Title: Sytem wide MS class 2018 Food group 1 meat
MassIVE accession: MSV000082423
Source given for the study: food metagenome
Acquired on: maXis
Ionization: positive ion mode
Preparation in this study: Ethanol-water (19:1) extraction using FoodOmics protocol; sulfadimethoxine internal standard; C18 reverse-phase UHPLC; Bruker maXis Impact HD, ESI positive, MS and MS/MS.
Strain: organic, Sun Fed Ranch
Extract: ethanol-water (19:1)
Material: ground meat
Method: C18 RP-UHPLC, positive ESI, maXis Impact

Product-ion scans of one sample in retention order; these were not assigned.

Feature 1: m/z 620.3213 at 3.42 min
m/z 540.0057(10000);477.9889(4224);558.0170(3481);475.9953(2253);455.9883(2054);393.9698(2048);415.9715(1586);331.9546(1276);413.9760(1218);156.0760(953);351.9595(938);541.0095(922);141.1015(901);169.0970(805);481.2395(568);536.2753(544);487.7507(525);287.9465(460).

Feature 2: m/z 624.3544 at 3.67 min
m/z 622.0288(10000);540.0061(1042);477.9887(382);558.0164(331);475.9936(237);393.9709(228).

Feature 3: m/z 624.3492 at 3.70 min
m/z 622.0289(10000);540.0058(1086);477.9886(417);558.0162(413);475.9926(246);393.9692(228).

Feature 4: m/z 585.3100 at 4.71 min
m/z 135.0027(10000);157.0611(3594);319.1164(1378);457.1581(1262);527.2334(960);440.2430(775);227.1386(686);439.1466(672);158.0624(555).

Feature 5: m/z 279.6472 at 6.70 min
m/z 184.0712(10000);125.0003(7817);104.1078(4707);86.0982(2659);136.9299(2568);180.9575(2341);240.1027(2274);198.9681(2014);131.0006(1923);172.9530(1855);216.9780(1720);112.9902(1652);139.0331(1641);98.9842(1527);166.0623(1459);181.0238(1426);154.9405(1403);118.9221(1165).

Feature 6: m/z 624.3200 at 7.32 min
m/z 622.0289(10000);540.0059(1066);477.9906(400);341.3048(305);558.0181(286);283.0193(285);475.9949(238);393.9683(232);443.2528(220).

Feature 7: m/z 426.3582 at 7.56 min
m/z 426.3582(10000);85.0298(5513);367.2873(1161);144.1022(733);265.2535(457);247.2390(330);135.1179(316);86.0341(312);125.0966(253);255.1619(247);95.0864(195);297.2083(191);311.2206(173).

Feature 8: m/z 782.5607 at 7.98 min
m/z 184.0733(10000);782.5685(1071);146.9811(1007);723.4960(995);599.4931(644);577.5135(494);724.4982(494);125.0019(395).

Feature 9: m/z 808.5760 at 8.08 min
m/z 184.0745(10000);808.5775(2469);749.5101(1588);750.5148(807);146.9846(751);603.5408(739);207.9975(714);185.0766(566);626.5157(499).

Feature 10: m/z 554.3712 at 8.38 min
m/z 554.3722(10000);340.3202(355);184.0720(299).

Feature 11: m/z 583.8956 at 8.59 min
m/z 583.3932(10000);583.8925(6963).

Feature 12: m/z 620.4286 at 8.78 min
m/z 540.0073(10000);558.0154(3545);477.9867(3413);475.9889(2007);455.9944(1537);331.9523(1464);393.9725(1375);415.9731(1371);413.9752(1033);541.0038(834);289.9425(679);351.9584(621);291.9372(532);333.9497(524);395.9627(512);559.0184(481);457.9833(462);245.9415(458).

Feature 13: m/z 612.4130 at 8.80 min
m/z 612.4138(10000);200.9505(471).

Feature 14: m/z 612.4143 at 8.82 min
m/z 612.4152(10000);200.9499(249).

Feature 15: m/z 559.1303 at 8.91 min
m/z 559.1315(10000);559.4306(351).

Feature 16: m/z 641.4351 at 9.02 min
m/z 641.4346(10000).

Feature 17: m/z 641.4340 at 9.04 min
m/z 641.4349(10000);184.0751(331).

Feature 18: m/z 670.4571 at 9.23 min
m/z 670.4549(10000);184.0710(889).

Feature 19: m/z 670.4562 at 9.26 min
m/z 670.4572(10000);184.0728(513).

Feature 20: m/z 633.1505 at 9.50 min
m/z 633.1495(10000);299.0603(285).

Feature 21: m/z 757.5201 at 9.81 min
m/z 184.0735(10000);757.5236(1008);185.0749(368).

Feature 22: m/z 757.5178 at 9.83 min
m/z 184.0729(10000);757.5209(1947);185.0772(338);226.9515(225).

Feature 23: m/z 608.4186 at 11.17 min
m/z 608.4189(10000);200.9538(1674);158.9632(408);226.9478(408).

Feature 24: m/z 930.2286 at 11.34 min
m/z 930.2253(10000);226.9523(530);357.0689(365);158.9640(268);225.0580(261);223.0616(248).

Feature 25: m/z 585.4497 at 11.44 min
m/z 585.4492(10000);529.3847(591).

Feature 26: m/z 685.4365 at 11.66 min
m/z 685.4359(10000).

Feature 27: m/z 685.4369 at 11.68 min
m/z 685.4369(10000).

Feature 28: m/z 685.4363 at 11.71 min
m/z 685.4363(10000).

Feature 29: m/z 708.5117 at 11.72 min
m/z 551.3284(10000);607.3926(8726);495.2649(7427);663.4556(5747);664.4598(4033);608.3935(3511);552.3325(2864);496.2702(1936);439.2035(1555);609.3998(1274);665.4678(833);200.9500(718);553.3371(433).

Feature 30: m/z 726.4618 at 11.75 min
m/z 685.4363(10000);686.4399(4861);687.4409(1040).

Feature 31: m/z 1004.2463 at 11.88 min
m/z 1004.2452(10000);357.0674(624);355.0696(566).

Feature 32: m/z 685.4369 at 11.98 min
m/z 685.4361(10000);615.4968(4507);616.4949(1676);559.5157(542).

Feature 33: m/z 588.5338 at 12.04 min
m/z 588.5342(10000);587.5508(2793);588.4587(371);587.4423(198).

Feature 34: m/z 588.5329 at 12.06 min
m/z 588.5324(10000);216.9248(265).

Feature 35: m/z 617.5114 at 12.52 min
m/z 615.5817(10000);540.0071(5767);477.9919(5254);617.5107(4443);476.0019(4233);558.0222(2764).

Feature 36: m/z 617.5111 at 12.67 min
m/z 617.5127(10000);615.5802(8374);540.0042(6362);477.9955(2727);558.0310(2009).
